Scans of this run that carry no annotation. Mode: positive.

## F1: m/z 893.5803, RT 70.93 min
# mz,abundance
340.0997,10.8
501.5985,41.6
519.6349,100.0
563.6621,5.8
565.4865,6.7
808.6451,13.2
833.7380,8.3
834.8763,6.3
875.8010,12.5
876.7793,12.2

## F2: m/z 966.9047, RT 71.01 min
# mz,abundance
683.5668,27.1
684.5062,26.9
686.5402,28.8
709.5485,49.8
710.5012,100.0
804.6892,30.0
881.8333,31.2
906.8629,32.3
947.9806,56.1
949.1069,62.4

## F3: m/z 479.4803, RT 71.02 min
# mz,abundance
181.1179,1.7
292.9762,1.8
307.3827,2.1
321.3363,1.7
405.4101,17.3
406.4694,1.6
407.3665,5.6
425.4150,100.0
426.5206,6.4
461.3602,4.8

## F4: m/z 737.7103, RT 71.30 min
# mz,abundance
184.0728,100.0
185.0767,33.3
186.0773,28.6
187.0796,3.2
301.8030,2.2
326.3267,2.5
432.0778,2.5
620.8463,2.3
634.0695,2.2
712.1846,2.3

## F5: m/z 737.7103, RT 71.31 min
# mz,abundance
183.9764,74.8
186.0164,23.4
548.4587,15.6
619.5153,16.8
677.6691,21.4
678.5172,16.8
679.5009,21.5
702.7489,32.6
719.5449,100.0
720.6676,69.6

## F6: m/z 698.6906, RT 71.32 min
# mz,abundance
95.0854,70.6
109.1004,75.9
146.9814,87.3
225.0434,86.4
255.2305,65.9
311.2921,85.2
481.4889,100.0
484.5518,65.4
578.5264,82.4
636.7445,66.0

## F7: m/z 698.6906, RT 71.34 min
# mz,abundance
255.2096,33.4
256.1718,48.8
283.2009,41.6
284.1968,45.0
425.4752,32.9
452.4576,78.0
453.5246,78.4
467.5021,46.4
480.5444,100.0
681.6083,46.5

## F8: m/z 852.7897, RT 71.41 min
# mz,abundance
550.6528,3.2
551.5648,22.1
552.6036,62.5
553.5598,64.5
577.5881,25.2
578.5964,83.4
579.5928,100.0
580.5587,3.8
581.6251,2.5
835.8645,20.0

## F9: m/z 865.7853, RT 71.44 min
# mz,abundance
336.3425,26.0
409.4350,42.5
477.7021,44.2
609.6899,100.0
725.8920,35.1
768.5791,21.9
807.5771,20.9
841.6233,10.1
848.9167,82.4

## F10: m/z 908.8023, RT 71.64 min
# mz,abundance
599.5542,14.8
600.6749,8.2
601.6444,11.0
623.5579,24.9
624.5931,13.8
625.5713,100.0
626.6392,59.1
627.6592,17.5
651.6288,18.0
652.6600,7.8

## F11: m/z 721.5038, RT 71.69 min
# mz,abundance
579.8929,44.0
580.6381,74.6
606.6414,51.7
661.5530,35.9
663.6969,34.6
664.3989,29.5
686.6324,37.0
703.8115,99.4
704.7557,100.0
705.5868,43.2

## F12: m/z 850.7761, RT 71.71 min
# mz,abundance
313.2929,2.1
451.3089,1.2
549.5414,10.0
551.5110,65.3
577.5552,100.0
579.5464,24.0
605.7048,1.3
715.9178,3.5
832.2759,1.6
833.5703,12.7

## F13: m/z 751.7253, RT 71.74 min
# mz,abundance
266.3138,7.0
361.2798,25.0
364.3296,51.2
389.2470,27.0
392.3586,100.0
611.8531,11.2
627.6317,14.1
709.4644,19.4
734.4136,32.3
735.1824,35.9

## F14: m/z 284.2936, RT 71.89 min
# mz,abundance
109.1460,5.7
116.0638,4.4
137.0673,3.4
138.0675,6.4
205.0980,3.4
242.2527,8.8
247.7767,15.3
249.2904,7.8
266.2720,100.0
267.2263,23.7

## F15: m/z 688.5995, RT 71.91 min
# mz,abundance
431.2591,89.3
480.5515,40.4
485.4623,32.1
489.5093,49.3
515.8680,46.8
630.2531,93.0
643.9423,53.8
644.6334,31.1
670.7130,100.0
671.9120,46.1

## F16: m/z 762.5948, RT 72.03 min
# mz,abundance
183.9883,100.0
184.9756,6.1
185.9999,2.7
378.3760,3.1
524.6415,1.9
577.6561,4.9
621.5398,3.1
702.5747,1.9
744.8221,6.0
745.6362,3.8

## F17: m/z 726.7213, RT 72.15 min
# mz,abundance
283.2628,37.0
284.2568,39.5
311.2844,27.7
312.3694,43.7
452.4876,62.5
480.5133,77.1
481.5506,100.0
509.5791,51.4
708.8265,28.1
709.6279,41.8

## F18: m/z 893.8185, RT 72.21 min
# mz,abundance
453.3925,36.8
549.4789,84.9
771.0653,35.3
780.5555,35.7
799.4554,54.8
810.7471,90.7
838.0901,58.3
855.2107,44.3
876.9443,100.0
877.9172,47.9

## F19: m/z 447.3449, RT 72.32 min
# mz,abundance
99.1309,11.1
141.0462,63.0
148.9996,5.1
167.0277,2.0
289.1536,100.0
307.2347,26.2
371.7841,1.5
417.4305,1.7
429.4116,5.5
430.2954,3.6

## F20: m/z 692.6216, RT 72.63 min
# mz,abundance
267.2750,14.9
382.2191,25.9
450.3380,18.8
513.2570,57.4
519.6268,60.3
551.2280,64.7
598.3445,40.0
606.4669,54.3
656.7585,50.2
674.7995,100.0

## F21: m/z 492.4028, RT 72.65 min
# mz,abundance
282.3484,21.9
348.3214,21.6
351.0956,22.1
407.4183,21.8
432.2394,14.8
434.3081,20.1
447.3156,67.6
449.4367,15.0
456.5590,14.9
474.4620,100.0

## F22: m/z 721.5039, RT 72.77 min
# mz,abundance
353.3881,100.0
354.3427,99.9
469.3004,27.1
534.2732,31.8
594.5708,27.1
661.6316,45.2
685.9377,26.2
704.6375,72.5
705.5127,33.5
713.3121,27.1

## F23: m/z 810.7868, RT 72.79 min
# mz,abundance
183.9352,37.9
627.6154,15.0
630.7773,49.7
632.7800,9.4
648.7726,30.2
751.5585,100.0
752.4674,7.4
792.6246,10.7
793.6812,15.8
810.7798,73.7

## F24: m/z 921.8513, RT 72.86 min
# mz,abundance
437.4631,13.9
522.7333,16.4
557.4708,16.7
637.8314,11.6
836.6520,67.2
850.7649,12.6
861.5594,22.8
887.5901,12.3
903.7743,75.2
904.9034,100.0

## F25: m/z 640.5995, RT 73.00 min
# mz,abundance
106.9135,36.1
112.9782,43.6
113.0210,33.6
130.0693,29.9
283.2603,100.0
325.3606,37.3
508.8395,36.2
563.9862,37.9

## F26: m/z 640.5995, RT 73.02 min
# mz,abundance
399.3849,14.5
568.6660,13.2
584.3845,15.6
598.4764,14.2
622.5782,100.0
625.2906,35.8

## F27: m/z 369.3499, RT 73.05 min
# mz,abundance
135.0647,51.3
147.0809,46.9
161.1030,68.8
189.1207,57.9
203.1747,70.8
233.2009,82.2
243.2104,100.0
257.2334,60.3
259.2408,58.7
287.2736,66.8

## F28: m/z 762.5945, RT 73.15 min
# mz,abundance
184.0119,100.0
184.9489,5.8
186.0562,3.6
378.3004,3.2
478.4340,1.6
524.5244,1.5
577.5606,5.2
621.6981,1.9
744.7998,4.8
745.7788,5.1

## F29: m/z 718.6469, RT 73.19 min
# mz,abundance
261.2938,52.4
437.3094,45.3
520.6462,44.7
593.5821,72.8
603.3993,64.9
620.4769,100.0
631.7107,54.4
633.3465,65.3
657.5834,36.9
700.7421,78.7

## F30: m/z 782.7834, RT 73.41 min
# mz,abundance
184.0521,38.8
367.4435,5.0
424.4513,6.4
599.6445,15.0
602.6323,23.4
620.6582,12.0
723.5052,100.0
724.5569,6.5
764.7699,6.9
765.7191,7.3

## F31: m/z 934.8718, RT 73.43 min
# mz,abundance
551.6485,14.4
577.6442,27.5
579.6295,14.6
605.6183,54.1
607.5989,21.9
633.6400,80.8
635.6529,100.0
661.6210,82.9
663.7327,36.4
918.0159,16.3

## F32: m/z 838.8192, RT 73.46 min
# mz,abundance
106.8598,3.7
124.9990,5.5
184.0728,100.0
266.8570,4.3
344.9125,3.7
451.7659,4.0
469.4720,3.8
473.1565,4.1
665.1866,3.9
708.8958,3.8

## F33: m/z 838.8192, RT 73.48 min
# mz,abundance
184.0206,51.2
551.5626,27.9
653.6340,66.2
761.5867,49.6
777.5870,32.1
779.6741,52.8
791.6505,34.8
802.8140,34.2
821.0265,100.0
821.9283,34.6

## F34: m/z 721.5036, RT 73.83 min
# mz,abundance
181.8663,4.0
184.0727,100.0
185.0772,7.4
213.1575,5.4
267.9467,4.4
298.9510,3.9
337.2516,4.3
547.5892,5.2
621.9391,4.4
630.0646,4.6

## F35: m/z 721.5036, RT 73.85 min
# mz,abundance
295.3701,43.1
439.4403,69.5
553.7559,41.4
564.3615,49.5
647.4017,100.0
663.9043,51.1
665.3993,51.9
684.2415,48.0
703.1877,97.7
703.8467,49.6

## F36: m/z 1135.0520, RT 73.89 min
# mz,abundance
493.5872,13.9
530.4371,15.6
1047.2097,11.6
1079.1245,28.6
1090.2954,12.4
1096.9584,14.5
1101.4070,12.0
1105.2461,13.5
1107.3522,11.6
1117.2443,100.0

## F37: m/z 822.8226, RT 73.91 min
# mz,abundance
403.1390,21.6
581.4274,27.7
682.8378,26.2
764.2203,100.0
781.9902,20.4
797.8606,21.8
798.9534,20.8
805.7301,70.6
806.7194,82.6
807.6045,28.9

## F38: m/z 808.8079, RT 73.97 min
# mz,abundance
184.0062,35.4
367.3988,29.5
395.3945,40.7
396.4656,30.3
423.4612,100.0
424.4987,83.8
451.4536,34.8
452.4990,81.4
479.5101,42.4
629.6792,38.0

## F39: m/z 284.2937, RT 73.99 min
# mz,abundance
128.0759,4.0
167.1443,4.3
172.1349,4.6
178.1396,5.4
185.2026,3.6
200.1121,5.4
227.2172,5.0
242.0995,4.5
266.2438,100.0
267.2930,40.2

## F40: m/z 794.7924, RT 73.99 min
# mz,abundance
143.1317,3.8
184.0720,5.9
221.8208,4.1
222.8447,3.8
252.2686,11.5
264.2682,100.0
282.2783,7.5
309.9081,4.2
577.3911,3.9
709.0847,3.7

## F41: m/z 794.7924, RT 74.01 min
# mz,abundance
264.2980,44.3
614.6632,100.0
632.7684,19.5
651.3846,17.1
653.6755,53.2
734.4058,9.7
736.6295,11.9
752.5968,10.3
759.9365,9.8
776.7841,11.1

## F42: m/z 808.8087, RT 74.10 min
# mz,abundance
184.0468,69.4
311.2440,24.6
507.4920,69.8
549.8217,45.1
625.6283,56.6
646.7550,45.4
708.6224,24.0
748.5990,34.1
749.6711,100.0
770.9706,27.1

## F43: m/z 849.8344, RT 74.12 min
# mz,abundance
567.1396,33.3
575.7920,27.9
592.2904,31.0
677.5066,24.3
729.8116,31.6
746.6310,23.7
791.6373,39.9
804.8636,32.1
831.8412,100.0
834.9547,34.7

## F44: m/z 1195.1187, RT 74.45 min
# mz,abundance
673.7023,12.4
849.9117,26.1
893.7797,12.0
1011.6836,15.8
1082.8920,13.4
1096.1663,25.6
1148.1501,22.8
1156.6493,14.5
1177.1565,100.0
1178.0927,44.7

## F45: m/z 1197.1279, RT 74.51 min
# mz,abundance
411.4389,5.5
787.5298,5.4
815.7186,5.5
849.8821,6.0
1024.5320,7.3
1126.0925,6.0
1164.1693,5.6
1179.2330,29.1
1180.2113,33.4
1197.1429,100.0

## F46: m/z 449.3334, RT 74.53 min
# mz,abundance
141.1418,10.2
142.1309,8.8
290.2784,9.1
291.2654,27.4
361.2303,9.7
389.3701,15.5
391.2503,17.0
413.4535,8.3
431.4688,100.0
432.3869,20.7

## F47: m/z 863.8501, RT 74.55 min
# mz,abundance
343.7634,13.0
489.4297,17.4
579.3613,22.0
678.5311,17.4
801.7258,17.2
803.8026,26.7
815.3793,23.2
845.7821,100.0
846.7775,12.5
854.8324,15.8

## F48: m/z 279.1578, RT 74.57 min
# mz,abundance
111.0390,14.6
123.0020,41.3
166.8766,73.8
203.1077,22.6
219.2175,39.9
221.0974,63.1
233.2654,45.4
251.2108,28.0
261.2532,100.0
261.9565,61.4

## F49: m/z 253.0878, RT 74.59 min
# mz,abundance
135.1142,6.3
153.0937,10.2
177.0937,10.1
193.0917,41.2
195.0501,32.4
197.1797,6.1
211.0540,100.0
217.2454,17.9
234.2176,7.3
235.2409,91.0

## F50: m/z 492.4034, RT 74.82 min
# mz,abundance
392.8251,2.7
407.2791,2.7
418.4804,2.6
432.3055,4.5
434.2337,4.0
447.3267,100.0
448.3239,2.8
474.3778,21.1
475.4013,8.8
483.9682,4.4

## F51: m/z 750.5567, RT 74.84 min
# mz,abundance
361.3157,33.2
364.3166,35.4
365.3044,33.4
366.3247,17.5
386.3381,19.1
390.2504,100.0
609.7013,57.5
715.5365,16.5
732.1766,23.9
732.8132,53.5

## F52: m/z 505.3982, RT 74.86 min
# mz,abundance
178.9947,7.5
285.2117,7.4
361.2881,7.0
377.2726,9.6
431.2128,7.3
445.2203,35.2
447.4341,10.8
478.3108,12.1
487.4815,100.0
488.4274,22.6

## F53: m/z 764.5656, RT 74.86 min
# mz,abundance
93.0700,3.7
95.0851,2.6
102.1276,20.7
109.1013,2.8
131.0854,3.4
184.0467,2.5
184.0731,100.0
185.0768,24.1
186.0777,12.2
623.5014,19.6

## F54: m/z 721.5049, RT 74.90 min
# mz,abundance
108.9562,5.9
130.9409,5.5
184.0730,100.0
255.9087,5.6
268.7845,5.5
274.7200,5.5
421.9241,6.7
424.8588,5.5
567.5512,6.5
605.3631,6.1

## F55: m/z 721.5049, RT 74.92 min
# mz,abundance
184.0954,84.1
293.2371,20.5
578.5479,33.6
580.5457,35.6
633.5914,24.1
647.4473,20.7
661.5657,31.1
686.7013,25.5
703.0632,64.3
703.9222,100.0

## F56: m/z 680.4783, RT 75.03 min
# mz,abundance
478.1676,8.3
526.3365,6.0
575.7488,15.2
606.6160,15.3
608.5811,7.4
619.5573,23.0
620.5317,24.0
624.2818,31.7
662.4893,100.0
663.5531,42.1

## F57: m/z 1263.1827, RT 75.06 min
# mz,abundance
325.2848,5.7
736.9270,7.7
955.2079,6.0
1091.3016,6.8
1095.1527,5.9
1139.1892,7.2
1245.4476,6.0
1246.4285,8.1
1247.3447,100.0
1248.5747,9.9

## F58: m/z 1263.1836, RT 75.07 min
# mz,abundance
667.9354,100.0
896.0278,99.5
961.1881,42.2
982.1978,88.4
1036.0338,61.2
1203.6327,57.5
1230.5775,74.5
1244.0844,50.4
1245.0637,90.7
1256.3992,53.6

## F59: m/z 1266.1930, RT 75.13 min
# mz,abundance
389.4026,15.0
750.8715,21.7
872.0480,17.2
1153.2555,21.3
1206.1392,26.2
1208.0284,35.7
1224.0778,25.5
1236.2269,29.7
1248.4371,100.0
1249.3011,34.2

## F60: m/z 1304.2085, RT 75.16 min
# mz,abundance
1048.6624,26.8
1086.6112,16.8
1118.2394,17.2
1189.9586,32.5
1202.6228,16.2
1244.8386,17.4
1255.1855,17.5
1268.5696,16.9
1285.3636,22.3
1286.3950,100.0

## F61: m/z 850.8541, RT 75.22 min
# mz,abundance
98.0529,80.7
106.8603,91.3
190.1489,80.1
192.1719,89.8
215.1598,91.1
326.8109,93.1
400.9979,90.8
450.8645,94.1
551.5062,100.0
764.0239,99.5

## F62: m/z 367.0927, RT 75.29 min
# mz,abundance
97.1015,76.6
109.1016,86.7
111.1160,70.2
117.8581,55.0
123.1158,67.0
137.1066,58.4
159.1159,100.0
279.1519,58.3
349.2256,59.1
349.2774,58.6

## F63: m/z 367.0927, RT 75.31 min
# mz,abundance
175.1767,1.7
253.0536,1.7
283.2024,1.6
307.3036,5.1
308.9508,100.0
321.3647,1.6
331.2792,4.8
340.0453,34.9
349.2213,20.7
350.1324,1.7

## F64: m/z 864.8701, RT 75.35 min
# mz,abundance
424.4723,69.2
452.4203,60.3
479.4949,100.0
480.5333,73.2
536.6895,59.7
805.7306,37.0
806.6276,49.7
807.5933,98.0
829.9137,39.5
847.6338,60.7

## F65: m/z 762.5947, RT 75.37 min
# mz,abundance
184.0324,100.0
185.0467,6.4
186.0084,2.6
378.3524,3.7
577.6802,8.6
663.5789,4.6
719.6163,3.8
744.0161,3.7
744.8799,5.5
745.7748,23.6

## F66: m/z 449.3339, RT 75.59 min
# mz,abundance
141.1128,32.5
142.1526,27.0
290.0701,46.5
291.1347,25.9
309.2545,37.9
346.9811,16.6
389.2725,37.3
422.4468,16.7
431.4594,100.0
432.5276,26.0

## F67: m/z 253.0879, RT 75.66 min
# mz,abundance
141.1322,9.1
168.9484,10.1
174.9856,9.6
177.1107,7.8
179.1326,8.1
193.0663,36.3
195.1031,37.1
211.0066,100.0
217.1029,10.2
235.2503,51.5

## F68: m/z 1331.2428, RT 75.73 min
# mz,abundance
416.6660,5.4
531.6445,9.0
559.5754,5.5
820.1312,7.6
823.9712,6.4
891.9410,5.4
1159.3037,11.5
1219.1718,5.4
1314.4983,12.6
1315.4274,100.0

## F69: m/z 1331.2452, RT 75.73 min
# mz,abundance
752.0284,28.2
1220.0063,31.4
1258.2388,34.1
1262.2222,51.1
1268.5792,24.8
1275.3431,68.1
1285.3301,42.4
1298.4937,50.4
1300.5760,41.4
1314.4021,100.0

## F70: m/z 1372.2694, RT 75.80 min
# mz,abundance
444.3649,32.4
670.7750,29.9
1090.6222,35.1
1117.9408,42.6
1314.5911,47.9
1316.8722,100.0
1318.4705,35.1
1319.5530,36.1
1323.3025,34.1
1354.5443,44.0

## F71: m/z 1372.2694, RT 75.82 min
# mz,abundance
1076.1056,38.2
1161.7462,15.4
1202.3728,14.6
1258.1395,20.4
1284.3130,30.2
1318.8669,29.2
1327.3878,42.7
1349.8854,20.4
1353.4922,38.4
1354.4187,100.0

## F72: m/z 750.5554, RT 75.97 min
# mz,abundance
361.2297,14.5
364.2131,47.9
365.3410,28.1
366.2586,14.1
386.3130,19.1
387.3146,20.5
390.3073,100.0
609.5690,63.5
732.7808,55.5
733.7841,16.1

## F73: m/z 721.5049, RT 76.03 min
# mz,abundance
183.9944,50.7
506.2431,23.1
511.5015,24.4
580.6843,59.9
636.5239,30.8
661.6488,87.8
689.4976,22.3
693.1876,24.9
703.7317,100.0
704.6595,34.2

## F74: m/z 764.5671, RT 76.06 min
# mz,abundance
91.0546,3.7
95.0852,3.8
102.1277,20.6
117.0690,2.5
125.0002,2.2
184.0729,100.0
185.0766,18.1
186.0776,11.6
313.2718,4.0
623.5024,29.6

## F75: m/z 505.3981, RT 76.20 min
# mz,abundance
403.3070,13.2
408.4058,12.0
417.4601,14.7
445.3694,33.1
447.3832,34.4
449.7231,13.8
469.4620,19.0
478.2943,15.5
487.4991,100.0
488.3800,27.6

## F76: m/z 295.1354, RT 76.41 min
# mz,abundance
123.0902,12.8
137.0672,9.1
179.1601,5.9
207.1502,5.3
235.1534,15.6
237.2435,17.0
249.2395,5.6
259.2989,5.7
277.1747,100.0
278.2791,11.5

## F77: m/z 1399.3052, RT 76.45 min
# mz,abundance
395.4565,7.6
545.5632,7.6
681.4826,7.8
785.3279,8.1
1233.3936,6.6
1273.4338,6.4
1355.8669,6.0
1381.3651,7.5
1382.7325,17.5
1383.4961,100.0

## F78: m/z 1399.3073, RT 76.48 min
# mz,abundance
1314.4276,29.8
1337.5059,100.0
1343.6742,43.0
1348.9181,62.1
1373.5927,45.8
1382.4325,86.8

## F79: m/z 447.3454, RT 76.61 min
# mz,abundance
99.1074,13.3
141.0634,56.5
149.0887,5.9
167.0395,1.7
289.1187,100.0
307.2380,28.4
308.3118,1.3
335.3644,1.7
429.4548,6.0
430.3857,4.2

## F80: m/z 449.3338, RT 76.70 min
# mz,abundance
141.1378,24.1
142.0572,21.1
290.2196,19.3
291.2042,11.6
308.2161,14.2
389.2581,21.6
391.1836,11.0
403.3622,10.7
431.3051,100.0
432.3849,23.8

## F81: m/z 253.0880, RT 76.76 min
# mz,abundance
153.1423,5.1
175.0540,12.4
192.9940,44.8
195.0341,28.5
197.0887,5.8
207.1982,11.2
209.1905,6.1
211.1030,52.2
235.2058,100.0
236.2267,6.9

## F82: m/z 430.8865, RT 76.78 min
# mz,abundance
208.9803,8.7
210.9865,5.1
318.9185,50.5
320.9095,100.0
341.6601,1.7
343.1220,2.2
395.0844,1.2
401.0237,1.2
412.3339,3.6
413.3105,4.9

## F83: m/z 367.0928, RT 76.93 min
# mz,abundance
137.0309,3.3
293.2709,3.3
307.2029,6.0
308.9758,100.0
321.1109,2.6
331.3419,3.8
340.1260,32.4
348.3278,5.8
349.3289,26.7
350.2458,5.2

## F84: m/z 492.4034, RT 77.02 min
# mz,abundance
270.2612,2.6
282.3052,1.6
407.4149,2.3
420.2602,2.0
430.3749,1.6
432.2966,4.5
447.3025,100.0
456.4625,3.3
474.4284,13.6
475.3376,5.9

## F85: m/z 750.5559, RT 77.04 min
# mz,abundance
361.3071,31.0
364.2050,53.7
365.2879,43.2
366.3332,14.9
387.3012,24.0
390.3351,100.0
609.5938,89.5
707.6024,24.2
732.6176,74.1
733.5641,22.2

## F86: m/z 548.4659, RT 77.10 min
# mz,abundance
282.3220,10.5
341.3050,9.0
475.5786,37.4
488.4212,13.2
489.3537,7.5
513.3890,6.5
530.5510,100.0
531.4557,36.8
532.1096,11.4
540.0667,18.1

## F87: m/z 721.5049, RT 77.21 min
# mz,abundance
531.5523,19.1
580.6840,29.4
591.0240,23.8
619.4803,18.5
623.7380,21.8
661.5381,85.7
663.5221,29.4
702.7882,30.2
703.6288,100.0
704.6682,39.8

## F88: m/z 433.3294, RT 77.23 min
# mz,abundance
98.9841,100.0
208.9526,15.2
210.9497,22.4
212.9469,2.6
320.9190,3.0
322.9152,2.0

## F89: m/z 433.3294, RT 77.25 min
# mz,abundance
208.8998,10.1
210.9720,9.4
275.1634,2.7
289.1905,6.2
319.0585,11.1
320.8611,100.0
322.0167,4.7
322.8779,80.6
415.3277,4.4
416.2095,4.2

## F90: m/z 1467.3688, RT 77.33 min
# mz,abundance
818.9314,14.0
871.5050,24.4
887.0132,11.1
1121.2780,13.0
1346.0659,11.9
1355.1711,10.7
1409.2660,11.9
1451.4683,95.6
1452.9540,12.9
1467.3751,100.0

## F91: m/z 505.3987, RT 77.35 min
# mz,abundance
265.1230,10.8
364.2303,9.5
417.2442,13.3
431.3187,16.7
445.3959,18.1
447.2278,23.3
469.4246,16.4
478.3341,14.9
487.5112,100.0
488.3510,17.2

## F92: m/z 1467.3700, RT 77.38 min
# mz,abundance
395.3985,60.7
785.7964,29.1
1240.6720,25.1
1300.5634,100.0
1348.7368,71.3
1385.7036,25.9
1405.6676,55.7
1412.5001,34.8
1430.6921,26.5
1448.4971,78.4

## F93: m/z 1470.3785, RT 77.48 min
# mz,abundance
597.7689,21.4
626.7900,18.5
848.9556,23.6
873.7478,16.4
874.6809,16.0
876.2960,15.8
1308.2146,28.2
1424.5865,17.2
1452.2725,43.8
1453.5875,100.0

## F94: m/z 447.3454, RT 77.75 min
# mz,abundance
85.1204,11.0
99.1149,12.8
141.1150,80.3
149.0142,8.4
287.9531,3.6
289.1171,100.0
307.2787,27.9
363.1871,3.5
412.3253,3.9
429.4572,14.2

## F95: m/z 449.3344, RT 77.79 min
# mz,abundance
289.3073,17.1
290.1436,14.7
291.1654,27.7
309.2571,13.6
365.1375,16.0
389.2540,28.8
390.3965,14.3
405.3384,11.6
431.4014,100.0
432.5172,26.2

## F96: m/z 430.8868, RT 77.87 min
# mz,abundance
208.9069,9.7
210.9408,4.7
311.3673,4.5
318.9205,47.9
320.8940,100.0
341.9971,1.5
343.1655,3.8
373.0427,1.7
412.4423,1.7
413.2729,5.3

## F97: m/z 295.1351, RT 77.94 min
# mz,abundance
123.1131,6.7
165.1813,7.3
179.1561,5.8
181.0929,5.9
237.1127,8.4
239.1879,6.4
253.2079,6.7
259.2202,6.9
277.1722,100.0
278.2176,15.5

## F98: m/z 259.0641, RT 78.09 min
# mz,abundance
90.0938,9.9
105.0331,12.5
157.0326,22.2
185.1976,22.8
199.1929,45.4
213.1589,23.6
215.1300,13.4
230.2094,19.6
241.1673,100.0
242.0278,11.3

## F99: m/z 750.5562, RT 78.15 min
# mz,abundance
361.3387,28.3
364.3071,56.7
365.2965,39.1
387.3305,15.6
390.3570,100.0
609.5941,81.2
665.5494,17.1
707.5476,31.9
732.6689,44.4
733.6405,15.4

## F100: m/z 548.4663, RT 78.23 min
# mz,abundance
264.2763,73.4
305.1580,14.2
306.2335,15.8
475.3869,50.6
489.4784,13.4
490.5758,21.1
518.6129,15.7
530.5477,100.0
531.3715,49.8
539.9942,46.2

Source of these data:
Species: Mus musculus
Acquired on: LTQ Orbitrap Velos
Sample: treatment: West Nile virus E218A mutant; extract: MPLEx chloroform/methanol, lipid phase; material: brain cortex; method: LC-MS/MS lipidomics, positive mode, C18 150 mm; time: 4 days; strain: C57BL/6J
Dataset: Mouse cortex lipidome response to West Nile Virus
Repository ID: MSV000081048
